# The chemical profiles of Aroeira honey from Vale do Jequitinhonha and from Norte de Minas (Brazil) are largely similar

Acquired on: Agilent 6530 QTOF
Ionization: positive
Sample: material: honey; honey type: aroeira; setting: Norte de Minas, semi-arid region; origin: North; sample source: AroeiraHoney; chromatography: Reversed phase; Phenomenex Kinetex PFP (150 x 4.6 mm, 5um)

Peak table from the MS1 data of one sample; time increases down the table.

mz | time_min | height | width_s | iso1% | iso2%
421.150 | 10.73 | 1.5e3 | 4 | - | -
190.048 | 10.73 | 1.2e3 | 6 | - | -
255.081 | 10.73 | 1.1e3 | 5 | - | -
279.117 | 10.73 | 1.1e3 | 6 | - | -
281.033 | 10.74 | 4.1e3 | 5 | - | -
219.059 | 10.74 | 4.0e3 | 5 | - | -
123.079 | 10.74 | 2.7e3 | 8 | - | -
161.059 | 10.74 | 2.7e3 | 9 | - | -
455.182 | 10.74 | 2.6e3 | 5 | 39 | -
134.070 | 10.74 | 2.3e3 | 4 | - | -
179.069 | 10.74 | 2.2e3 | 6 | - | -
261.124 | 10.74 | 1.7e3 | 10 | - | -
350.109 | 10.74 | 1.6e3 | 5 | - | -
333.003 | 10.74 | 1.5e3 | 3 | - | -
297.241 | 10.74 | 1.5e3 | 9 | - | -
453.085 | 10.74 | 1.5e3 | 4 | - | -
547.329 | 10.74 | 1.5e3 | 3 | - | -
119.049 | 10.74 | 1.4e3 | 4 | - | -
221.009 | 10.74 | 1.4e3 | 4 | - | -
174.091 | 10.74 | 1.3e3 | 4 | - | -
292.986 | 10.74 | 1.2e3 | 6 | - | -
245.080 | 10.74 | 1.2e3 | 3 | - | -
564.356 | 10.74 | 1.1e3 | 5 | - | -
250.998 | 10.74 | 1.1e3 | 6 | - | -
369.146 | 10.75 | 3.9e3 | 4 | - | -
265.055 | 10.75 | 3.3e3 | 4 | - | -
239.089 | 10.75 | 2.3e3 | 6 | - | -
135.079 | 10.75 | 2.2e3 | 6 | - | -
220.096 | 10.75 | 1.9e3 | 3 | - | -
266.055 | 10.75 | 1.4e3 | 3 | - | -
345.185 | 10.75 | 1.3e3 | 8 | - | -
286.979 | 10.75 | 1.3e3 | 4 | - | -
109.011 | 10.75 | 1.2e3 | 4 | - | -
293.137 | 10.75 | 1.1e3 | 4 | - | -
111.091 | 10.75 | 1.1e3 | 8 | - | -
289.124 | 10.75 | 1.1e3 | 13 | - | -
409.109 | 10.75 | 1.1e3 | 3 | - | -
251.001 | 10.75 | 1.1e3 | 4 | - | -
105.069 | 10.76 | 4.0e3 | 11 | - | -
151.074 | 10.76 | 3.6e3 | 5 | - | -
108.055 | 10.76 | 1.5e3 | 5 | - | -
103.053 | 10.76 | 1.3e3 | 11 | - | -
303.145 | 10.76 | 1.3e3 | 18 | - | -
211.027 | 10.76 | 1.3e3 | 10 | - | -
387.160 | 10.76 | 1.1e3 | 3 | - | -
253.101 | 10.76 | 1.1e3 | 4 | - | -
315.137 | 10.77 | 3.0e3 | 5 | - | -
189.064 | 10.77 | 1.9e3 | 5 | - | -
261.119 | 10.77 | 1.5e3 | 11 | - | -
107.048 | 10.77 | 1.4e3 | 8 | - | -
148.074 | 10.78 | 2.3e3 | 5 | - | -
515.151 | 10.78 | 1.0e3 | 18 | - | -
118.064 | 10.79 | 3.9e3 | 5 | - | -
176.069 | 10.79 | 3.5e3 | 4 | - | -
373.182 | 10.79 | 2.1e3 | 6 | 40 | -
214.017 | 10.79 | 1.4e3 | 3 | - | -
353.301 | 10.79 | 1.4e3 | 22 | - | -
260.023 | 10.79 | 1.2e3 | 4 | - | -
339.142 | 10.79 | 1.1e3 | 6 | - | -
213.042 | 10.79 | 1.0e3 | 24 | - | -
105.033 | 10.79 | 1.0e3 | 4 | - | -
158.059 | 10.80 | 4.1e3 | 5 | - | -
363.128 | 10.80 | 2.8e3 | 5 | - | -
223.092 | 10.80 | 2.0e3 | 5 | - | -
114.091 | 10.80 | 1.2e3 | 11 | - | -
280.097 | 10.80 | 1.1e3 | 4 | - | -
121.028 | 10.81 | 2.5e3 | 26 | - | -
329.169 | 10.81 | 2.1e3 | 34 | - | -
285.124 | 10.81 | 1.6e3 | 23 | - | -
371.124 | 10.81 | 1.6e3 | 5 | - | -
245.074 | 10.81 | 1.2e3 | 5 | - | -
261.045 | 10.81 | 1.1e3 | 7 | - | -
371.128 | 10.82 | 1.5e3 | 4 | - | -
318.161 | 10.82 | 1.4e3 | 7 | - | -
162.109 | 10.82 | 1.1e3 | 6 | - | -
351.136 | 10.82 | 1.0e3 | 3 | - | -
145.074 | 10.83 | 2.0e3 | 11 | - | -
244.123 | 10.83 | 1.2e3 | 9 | - | -
130.122 | 10.83 | 1.0e3 | 4 | - | -
353.152 | 10.83 | 1.9e3 | 6 | - | -
253.141 | 10.83 | 1.2e3 | 4 | - | -
135.081 | 10.83 | 1.1e3 | 6 | - | -
150.090 | 10.85 | 3.2e3 | 5 | - | -
195.137 | 10.85 | 2.3e3 | 5 | - | -
303.073 | 10.85 | 1.6e3 | 4 | - | -
315.155 | 10.85 | 1.4e3 | 4 | - | -
308.088 | 10.85 | 1.4e3 | 11 | - | -
273.185 | 10.85 | 1.1e3 | 5 | - | -
317.116 | 10.85 | 1.0e3 | 5 | - | -
111.080 | 10.86 | 4.7e3 | 5 | - | -
187.110 | 10.86 | 2.8e3 | 4 | - | -
139.074 | 10.86 | 2.6e3 | 6 | - | -
271.113 | 10.86 | 2.3e3 | 3 | - | -
181.121 | 10.86 | 2.0e3 | 5 | - | -
159.115 | 10.86 | 1.3e3 | 5 | - | -
147.079 | 10.86 | 1.2e3 | 10 | - | -
145.100 | 10.86 | 1.0e3 | 6 | - | -
163.111 | 10.87 | 3.9e3 | 4 | - | -
307.084 | 10.87 | 3.6e3 | 3 | - | -
177.126 | 10.87 | 3.5e3 | 4 | - | -
135.116 | 10.87 | 3.1e3 | 4 | - | -
267.112 | 10.87 | 2.7e3 | 24 | 28 | -
291.108 | 10.87 | 1.7e3 | 3 | - | -
271.149 | 10.87 | 1.5e3 | 3 | - | -
188.070 | 10.87 | 1.1e3 | 4 | - | -
138.096 | 10.87 | 1.1e3 | 3 | - | -
347.083 | 10.88 | 4.0e3 | 28 | - | -
137.095 | 10.88 | 2.2e3 | 16 | - | -
150.128 | 10.88 | 1.4e3 | 9 | - | -
127.072 | 10.88 | 1.2e3 | 7 | - | -
303.139 | 10.88 | 1.2e3 | 5 | - | -
409.181 | 10.88 | 1.2e3 | 6 | - | -
153.135 | 10.88 | 1.1e3 | 6 | - | -
400.214 | 10.88 | 1.0e3 | 4 | - | -
399.147 | 10.89 | 1.2e3 | 10 | - | -
131.929 | 10.89 | 4.2e3 | 170 | - | -
109.076 | 10.89 | 1.5e3 | 3 | - | -
278.081 | 10.89 | 1.3e3 | 4 | - | -
325.271 | 10.89 | 1.1e3 | 10 | - | -
271.115 | 10.90 | 1.8e3 | 8 | - | -
352.210 | 10.92 | 4.7e3 | 4 | 30 | -
365.115 | 10.92 | 3.9e3 | 3 | - | -
175.005 | 10.92 | 2.1e3 | 4 | - | -
265.103 | 10.92 | 2.1e3 | 11 | - | -
195.100 | 10.92 | 1.6e3 | 4 | - | -
279.156 | 10.92 | 1.5e3 | 9 | - | -
363.169 | 10.92 | 1.2e3 | 5 | - | -
382.148 | 10.92 | 1.2e3 | 9 | - | -
216.977 | 10.92 | 1.2e3 | 22 | - | -
943.990 | 10.92 | 1.1e3 | 6 | - | -
241.137 | 10.92 | 1.0e3 | 6 | - | -
139.110 | 10.92 | 1.0e3 | 13 | - | -
439.186 | 10.93 | 1.8e3 | 6 | 35 | -
409.089 | 10.93 | 1.7e3 | 14 | - | -
269.070 | 10.93 | 1.0e3 | 4 | - | -
253.104 | 10.94 | 2.2e3 | 6 | - | -
167.105 | 10.94 | 2.2e3 | 7 | - | -
257.068 | 10.94 | 1.4e3 | 4 | - | -
409.178 | 10.94 | 1.4e3 | 9 | - | -
116.929 | 10.94 | 1.2e3 | 7 | - | -
372.219 | 10.94 | 1.1e3 | 10 | - | -
221.044 | 10.94 | 1.1e3 | 18 | - | -
279.118 | 10.94 | 1.0e3 | 4 | - | -
241.105 | 10.94 | 1.7e3 | 8 | - | -
109.027 | 10.94 | 1.5e3 | 21 | - | -
311.141 | 10.94 | 1.2e3 | 8 | - | -
357.188 | 10.94 | 1.2e3 | 7 | - | -
321.128 | 10.94 | 1.1e3 | 7 | - | -
547.200 | 10.95 | 1.5e3 | 23 | - | -
487.276 | 10.95 | 1.0e3 | 2 | - | -
347.203 | 10.96 | 3.1e3 | 13 | 22 | -
309.131 | 10.96 | 1.9e3 | 6 | - | -
186.147 | 10.96 | 1.7e3 | 12 | - | -
428.101 | 10.96 | 1.2e3 | 9 | - | -
279.159 | 10.96 | 1.2e3 | 3 | - | -
193.048 | 10.97 | 1.6e3 | 9 | - | -
363.164 | 10.97 | 1.5e3 | 6 | - | -
281.070 | 10.97 | 1.3e3 | 9 | - | -
309.125 | 10.97 | 1.3e3 | 7 | - | -
363.110 | 10.97 | 1.1e3 | 9 | - | -
261.046 | 10.97 | 1.1e3 | 6 | - | -
216.121 | 10.97 | 1.1e3 | 14 | - | -
613.339 | 10.98 | 4.6e3 | 4 | 36 | -
347.083 | 10.98 | 4.0e3 | 12 | - | -
327.144 | 10.98 | 2.5e3 | 5 | - | -
217.045 | 10.98 | 1.9e3 | 13 | - | -
326.146 | 10.98 | 1.8e3 | 4 | - | -
239.089 | 10.98 | 1.5e3 | 10 | - | -
401.174 | 10.98 | 1.4e3 | 8 | - | -
407.128 | 10.98 | 1.3e3 | 10 | - | -
317.154 | 10.99 | 2.6e3 | 9 | - | -
315.155 | 10.99 | 2.4e3 | 7 | - | -
369.153 | 10.99 | 2.2e3 | 5 | - | -
344.134 | 10.99 | 1.9e3 | 7 | - | -
205.085 | 10.99 | 1.6e3 | 4 | - | -
389.149 | 10.99 | 1.6e3 | 4 | - | -
326.150 | 10.99 | 1.3e3 | 5 | - | -
283.111 | 10.99 | 1.2e3 | 9 | - | -
427.099 | 11.00 | 4.2e3 | 16 | - | -
345.147 | 11.00 | 2.0e3 | 3 | - | -
227.106 | 11.00 | 1.9e3 | 4 | - | -
360.111 | 11.00 | 1.6e3 | 4 | - | -
159.079 | 11.00 | 1.5e3 | 4 | - | -
167.069 | 11.00 | 1.3e3 | 2 | - | -
313.175 | 11.00 | 1.1e3 | 7 | - | -
599.214 | 11.00 | 1.0e3 | 2 | - | -
175.115 | 11.00 | 1.0e3 | 6 | - | -
197.115 | 11.00 | 1.0e3 | 5 | - | -
123.098 | 11.00 | 3.5e3 | 28 | - | -
376.084 | 11.00 | 2.8e3 | 4 | - | -
203.104 | 11.00 | 2.2e3 | 4 | - | -
233.117 | 11.00 | 2.0e3 | 5 | - | -
377.043 | 11.00 | 1.3e3 | 4 | - | -
257.099 | 11.00 | 1.3e3 | 5 | - | -
179.106 | 11.00 | 1.3e3 | 4 | - | -
126.967 | 11.00 | 1.3e3 | 5 | - | -
219.098 | 11.00 | 1.1e3 | 5 | - | -
399.148 | 11.00 | 1.1e3 | 3 | - | -
371.166 | 11.01 | 3.4e3 | 6 | 27 | -
149.055 | 11.01 | 2.3e3 | 11 | - | -
